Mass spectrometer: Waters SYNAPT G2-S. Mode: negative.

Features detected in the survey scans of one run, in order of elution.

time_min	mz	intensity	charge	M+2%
12.72	211.140	2.3e2	-	-
12.72	190.019	2.3e2	-	-
12.72	69.008	2.0e2	-	-
12.77	144.992	3.1e2	-	-
12.77	166.964	2.8e2	-	-
12.77	285.133	2.5e2	-	-
12.77	250.151	2.4e2	-	-
12.77	295.122	1.9e2	-	-
12.77	1185.628	1.9e2	-	-
12.77	315.192	1.9e2	-	-
12.77	231.936	1.8e2	-	-
12.82	178.957	3.2e2	-	-
12.82	323.121	2.9e2	-	-
12.82	557.306	1.9e2	-	-
12.87	600.497	3.6e2	-	-
12.87	223.139	3.1e2	-	-
12.87	258.053	3.0e2	-	-
12.87	313.171	2.9e2	-	-
12.87	209.089	2.5e2	-	-
12.87	469.139	2.0e2	-	-
12.87	383.139	2.0e2	-	-
12.87	585.332	1.9e2	-	-
12.87	349.234	1.9e2	-	-
12.87	299.186	1.8e2	-	-
12.92	251.023	2.2e2	-	-
12.97	884.571	3.0e2	-	-
12.97	379.205	2.8e2	-	-
12.97	433.175	1.6e2	-	-
13.02	162.902	3.8e2	-	-
13.02	167.116	2.4e2	-	-
13.02	485.327	2.4e2	-	-
13.02	738.436	2.2e2	-	-
13.10	847.591	4.4e2	-	-
13.10	806.351	3.0e2	-	-
13.10	187.141	2.3e2	-	-
13.10	213.118	2.2e2	-	-
13.10	311.148	2.2e2	-	-
13.10	255.163	1.9e2	-	-
13.10	471.313	1.8e2	-	-
13.15	117.939	2.4e2	-	-
13.20	304.911	3.8e2	-	-
13.25	1065.553	3.1e2	-	-
13.25	529.435	3.1e2	-	-
13.25	308.150	2.9e2	-	-
13.25	395.304	1.8e2	-	-
13.30	117.931	2.4e2	-	-
13.30	283.154	2.4e2	-	-
13.35	328.179	3.3e2	-	-
13.35	187.050	2.6e2	-	-
13.35	281.140	2.6e2	-	-
13.35	212.916	2.6e2	-	-
13.35	124.051	2.2e2	-	-
13.35	193.106	2.2e2	-	-
13.35	393.220	2.0e2	-	-
13.40	349.196	6.1e2	-	-
13.40	338.200	3.7e2	-	-
13.40	461.139	3.3e2	-	-
13.40	215.171	3.0e2	-	-
13.40	424.162	2.7e2	-	-
13.45	463.289	6.1e2	-	-
13.45	749.479	5.7e2	-	-
13.45	382.167	5.6e2	-	-
13.45	381.182	4.7e2	-	-
13.45	353.134	4.6e2	-	-
13.45	395.234	4.5e2	-	-
13.45	425.242	4.0e2	-	-
13.45	616.311	3.4e2	-	-
13.45	467.292	2.5e2	-	-
13.50	291.077	3.9e2	-	-
13.50	394.163	3.7e2	-	-
13.58	571.314	6.1e2	-	-
13.58	180.121	6.1e2	-	-
13.58	527.285	5.9e2	-	-
13.58	365.144	5.7e2	-	-
13.58	365.190	5.1e2	-	-
13.58	269.176	5.0e2	-	-
13.58	967.582	4.9e2	-	-
13.58	1065.560	4.8e2	-	-
13.58	493.334	4.7e2	-	-
13.58	285.242	4.7e2	-	-
13.58	498.281	4.6e2	-	-
13.58	585.329	4.5e2	-	-
13.58	572.312	4.2e2	-	-
13.58	323.216	4.2e2	-	-
13.58	481.309	4.2e2	-	-
13.58	499.340	4.1e2	-	-
13.58	499.282	3.9e2	-	-
13.58	517.328	3.8e2	-	-
13.58	473.287	3.8e2	-	-
13.58	287.222	3.7e2	-	-
13.58	449.293	3.6e2	-	-
13.58	500.279	3.6e2	-	-
13.58	569.269	3.6e2	-	-
13.58	293.210	3.4e2	-	-
13.58	459.307	3.3e2	-	-
13.58	309.203	3.2e2	-	-
13.58	223.137	3.1e2	-	-
13.63	570.310	6.1e2	-	-
13.63	519.344	6.0e2	-	-
13.63	411.333	5.5e2	-	-
13.63	263.132	5.4e2	-	-
13.63	249.117	5.2e2	-	-
13.63	413.220	5.1e2	-	-
13.63	631.454	4.9e2	-	-
13.63	401.112	4.8e2	-	-
13.63	327.248	4.6e2	-	-
13.63	492.321	4.5e2	-	-
13.63	335.183	4.5e2	-	-
13.63	449.274	4.4e2	-	-
13.63	600.341	4.4e2	-	-
13.63	441.235	4.2e2	-	-
13.63	301.163	4.0e2	-	-
13.63	341.262	4.0e2	-	-
13.63	415.218	4.0e2	-	-
13.63	641.425	3.7e2	-	-
13.63	209.100	3.7e2	-	-
13.63	257.214	3.6e2	-	-
13.63	571.303	3.6e2	-	-
13.63	763.475	3.2e2	-	-
13.63	697.441	3.2e2	-	-
13.63	313.172	3.2e2	-	-
13.63	648.330	2.9e2	-	-
13.68	239.069	5.8e2	-	-
13.68	313.162	5.8e2	-	-
13.68	745.510	5.7e2	-	-
13.68	509.431	5.5e2	-	-
13.68	267.232	5.4e2	-	-
13.68	623.530	4.4e2	-	-
13.68	603.426	4.3e2	-	-
13.68	253.146	4.2e2	-	-
13.68	363.211	4.1e2	-	-
13.68	218.987	4.0e2	-	-
13.68	299.183	4.0e2	-	-
13.68	333.257	3.9e2	-	-
13.68	725.461	3.9e2	-	-
13.68	409.390	3.8e2	-	-
13.68	595.334	3.7e2	-	-
13.68	168.038	3.7e2	-	-
13.68	405.251	3.6e2	-	-
13.68	310.144	3.6e2	-	-
13.68	520.349	3.5e2	-	-
13.68	599.343	3.5e2	-	-
13.68	237.152	3.5e2	-	-
13.68	743.336	3.5e2	-	-
13.68	297.167	3.5e2	-	-
13.68	728.428	3.4e2	-	-
13.68	360.963	3.2e2	-	-
13.68	251.131	3.0e2	-	-
13.68	295.949	3.0e2	-	-
13.68	327.211	2.9e2	-	-
13.73	569.303	6.1e2	-	-
13.73	495.417	6.0e2	-	-
13.73	485.325	5.4e2	-	-
13.73	369.164	5.1e2	-	-
13.73	269.248	4.8e2	-	-
13.73	523.302	4.7e2	-	-
13.73	408.177	4.4e2	-	-
13.73	295.153	4.4e2	-	-
13.73	239.062	4.3e2	-	-
13.73	367.206	4.1e2	-	-
13.73	655.379	3.9e2	-	-
13.73	387.102	3.8e2	-	-
13.73	561.456	3.8e2	-	-
13.73	750.484	3.7e2	-	-
13.73	612.276	3.5e2	-	-
13.73	295.174	3.3e2	-	-
13.73	640.383	3.3e2	-	-
13.78	517.363	5.5e2	-	-
13.78	378.907	5.1e2	-	-
13.78	313.197	5.0e2	-	-
13.78	239.066	5.0e2	-	-
13.78	489.301	4.7e2	-	-
13.78	397.355	4.6e2	-	-
13.78	529.397	4.6e2	-	-
13.78	777.473	4.4e2	-	-
13.78	338.200	3.7e2	-	-
13.78	718.316	3.4e2	-	-
13.78	835.418	3.4e2	-	-
13.78	471.312	3.3e2	-	-
13.78	355.276	3.2e2	-	-
13.83	598.469	5.8e2	-	-
13.83	794.552	5.5e2	-	-
13.83	395.304	5.1e2	-	-
13.83	639.440	4.8e2	-	-
13.83	582.478	4.6e2	-	-
13.83	777.487	3.8e2	-	-
13.83	298.127	3.6e2	-	-
13.83	641.385	3.6e2	-	-
13.83	251.017	3.1e2	-	-
13.88	628.418	5.0e2	-	-
13.88	443.282	4.0e2	-	-
13.88	482.404	3.5e2	-	-
13.88	752.450	3.5e2	-	-
13.88	720.520	3.0e2	-	-
13.93	467.390	5.8e2	-	-
13.93	212.915	4.5e2	-	-
13.93	295.180	4.5e2	-	-
13.93	563.470	4.2e2	-	-
13.93	721.495	4.0e2	-	-
13.93	738.502	3.9e2	-	-
